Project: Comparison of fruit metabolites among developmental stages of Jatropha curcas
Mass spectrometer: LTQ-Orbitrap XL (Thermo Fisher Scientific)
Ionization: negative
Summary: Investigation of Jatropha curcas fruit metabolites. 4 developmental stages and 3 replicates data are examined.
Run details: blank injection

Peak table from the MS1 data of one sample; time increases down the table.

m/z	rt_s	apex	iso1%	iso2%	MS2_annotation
325.183	1991	7.5e4	-	-
577.015	1998	6.6e4	-	-
349.098	1999	6.4e4	-	-
435.241	2006	7.2e4	-	-
160.956	2010	3.5e6	-	-	C6H3Cl2O-
280.982	2010	6.4e4	-	-
577.205	2017	6.3e4	-	-
507.271	2042	1.2e5	-	-
199.077	2047	7.9e4	-	-
220.958	2056	4.6e6	-	-
892.313	2056	7.0e4	-	-
199.076	2072	7.1e4	-	-
215.032	2075	8.8e4	-	-
160.956	2091	3.5e6	-	-	C6H3Cl2O-
207.059	2097	2.3e6	-	-
160.956	2098	3.4e6	-	-	C6H3Cl2O-
349.098	2104	7.4e4	-	-
207.059	2105	2.1e6	-	-
193.087	2105	6.4e4	-	-
1099.676	2107	1.0e5	-	-
394.975	2109	3.1e5	-	-
1050.290	2109	1.3e5	-	-
330.979	2111	2.4e5	-	-
577.346	2111	6.7e4	-	-
577.268	2120	6.3e4	-	-
179.056	2121	6.3e5	-	-
1052.285	2127	1.1e5	38	-
199.078	2128	8.5e4	-	-
207.059	2130	2.2e6	-	-
160.956	2141	3.4e6	-	-
113.024	2141	9.1e4	-	-
490.128	2141	6.9e4	-	-
218.958	2148	6.8e4	-	-
375.292	2151	8.2e4	-	-
152.995	2155	8.1e4	-	-
199.079	2155	7.7e4	-	-
577.168	2157	7.0e4	-	-
160.956	2160	3.6e6	-	-
433.234	2162	1.7e6	-	-
782.343	2167	1.1e5	-	-
348.108	2167	6.7e4	-	-
434.238	2169	3.4e5	-	-
366.112	2171	6.3e4	-	-
528.164	2172	3.6e5	16	-
399.024	2172	1.6e5	-	-
387.113	2172	1.5e5	-	-
432.062	2172	1.1e5	-	-
128.959	2172	7.8e4	-	-
199.077	2172	7.5e4	-	-
401.021	2172	7.3e4	-	-
160.956	2174	3.5e6	-	-
162.953	2174	2.3e6	-	-
160.956	2180	4.1e6	-	-
305.115	2180	7.5e4	-	-
687.576	2187	1.5e5	33	-
325.183	2190	9.8e4	-	-
199.077	2194	8.4e4	-	-
852.257	2202	1.7e5	77	-
475.033	2202	1.4e5	27	-
685.312	2202	8.1e4	-	-
188.710	2202	6.5e4	-	-
251.071	2204	5.0e7	17	1
503.148	2204	1.2e7	32	5
600.179	2204	2.5e6	29	6
287.047	2204	1.6e6	15	29
337.204	2204	1.7e5	-	-
733.333	2204	6.7e4	-	-
471.039	2205	1.4e6	25	60
251.076	2205	3.3e5	-	-
251.064	2205	2.1e5	-	-
251.060	2205	1.3e5	-	-
503.160	2205	8.8e4	-	-
251.085	2205	8.7e4	-	-
549.154	2205	8.1e4	-	-
251.054	2205	7.8e4	-	-
251.050	2205	6.8e4	-	-
539.125	2207	6.2e5	39	29
297.076	2207	4.5e5	20	-
314.066	2207	2.6e5	19	-
723.117	2207	2.5e5	38	53
251.081	2207	9.5e4	-	-
481.255	2209	1.4e6	24	4
293.175	2210	1.2e5	-	-
188.708	2212	6.2e4	-	-
407.219	2214	7.2e4	-	-
207.059	2219	2.4e6	-	-
801.463	2219	8.7e4	-	-
765.486	2221	7.9e4	-	-
411.097	2228	1.0e5	-	-
160.956	2231	3.7e6	-	-	C6H3Cl2O-
443.927	2235	8.4e4	-	-
577.099	2242	7.4e4	-	-
305.115	2252	7.4e4	-	-
577.226	2258	7.2e4	-	-
577.254	2258	6.4e4	-	-
161.045	2261	2.4e5	-	-
540.329	2263	1.1e5	41	-
162.953	2265	2.4e6	-	-
699.216	2265	1.1e5	-	-
444.921	2277	9.0e4	-	-
199.077	2284	8.2e4	-	-
577.496	2284	7.4e4	-	-
223.959	2284	6.6e4	-	-
444.971	2288	1.7e5	-	-
380.975	2291	1.2e5	-	-
257.175	2295	9.4e4	-	-
1100.679	2297	6.8e4	-	-
125.024	2304	1.2e5	-	-
577.499	2304	6.7e4	-	-
160.956	2307	3.7e6	-	-
572.063	2307	1.4e5	-	-
1323.648	2307	7.9e4	-	-
528.164	2312	1.3e5	-	-
160.956	2318	3.7e6	-	-
1099.676	2323	9.8e4	-	-
1041.607	2328	6.3e4	-	-
199.075	2346	7.6e4	-	-
445.234	2350	2.4e5	26	-
577.305	2351	6.3e4	-	-
577.323	2360	6.4e4	-	-
375.292	2362	1.4e5	-	-
199.076	2367	8.2e4	-	-
577.367	2371	6.3e4	-	-
481.255	2374	2.4e5	19	-
339.199	2380	1.2e5	-	-
218.961	2387	6.5e6	-	-
215.032	2387	6.3e4	-	-
160.956	2404	3.9e6	-	-
405.266	2404	9.9e4	-	-
577.470	2410	6.6e4	-	-
649.364	2410	6.3e4	-	-
577.426	2411	8.4e4	-	-
577.439	2411	7.0e4	-	-
577.533	2415	6.2e4	-	-
199.077	2418	8.2e4	-	-
403.251	2418	6.9e4	-	-
485.281	2427	6.7e5	31	7
220.958	2431	3.7e6	-	-
162.953	2433	2.5e6	-	-
160.956	2454	3.9e6	-	-
577.230	2454	7.0e4	-	-
208.063	2459	2.3e5	-	-
1099.676	2459	1.1e5	-	-
199.075	2459	7.8e4	-	-
699.216	2463	1.1e5	-	-
430.972	2464	8.6e4	-	-
494.968	2466	1.1e5	-	-
162.953	2482	2.5e6	-	-
484.274	2487	8.0e5	10	-
339.199	2487	8.5e4	-	-
1313.597	2487	6.5e4	-	-
381.230	2493	1.4e5	-	-
255.232	2493	1.2e5	-	-
483.271	2494	3.6e6	-	-
160.956	2496	3.9e6	-	-
375.292	2496	1.3e5	-	-
1100.679	2503	6.9e4	-	-
199.076	2503	6.8e4	-	-
160.956	2505	4.1e6	-	-
220.958	2505	4.1e6	-	-
162.953	2505	2.6e6	-	-
386.075	2509	6.4e4	-	-
661.398	2510	6.8e4	-	-
162.953	2514	2.6e6	-	-
403.251	2516	6.6e4	-	-
199.078	2519	7.6e4	-	-
160.956	2526	3.9e6	-	-
350.109	2528	7.0e4	-	-
160.956	2533	4.3e6	-	-
162.953	2533	2.7e6	-	-
409.235	2533	2.4e5	-	-
1322.647	2535	1.6e5	-	-
101.024	2535	6.8e4	-	-
209.055	2539	1.2e5	-	-
125.024	2546	6.7e4	-	-
699.216	2553	1.0e5	-	-
1323.649	2558	7.7e4	-	-
277.144	2560	6.5e4	-	-
160.956	2565	4.1e6	-	-
339.199	2565	9.0e4	-	-
218.958	2565	6.2e4	-	-
179.056	2567	2.7e5	-	-
867.290	2569	6.4e4	-	-
577.285	2569	6.3e4	-	-
160.956	2576	4.3e6	-	-
776.550	2588	1.6e5	-	-
577.008	2590	7.8e4	-	-
199.078	2595	7.3e4	-	-
162.953	2597	2.7e6	-	-
590.051	2597	9.7e4	-	-
160.956	2602	4.2e6	-	-
207.059	2606	2.2e6	-	-
649.363	2618	7.4e4	-	-
160.956	2625	4.2e6	-	-
218.961	2634	5.8e6	-	-
124.980	2641	6.3e4	-	-
544.964	2645	8.1e4	-	-
160.956	2652	4.2e6	-	-
425.256	2659	1.1e5	-	-
740.530	2662	8.9e4	-	-
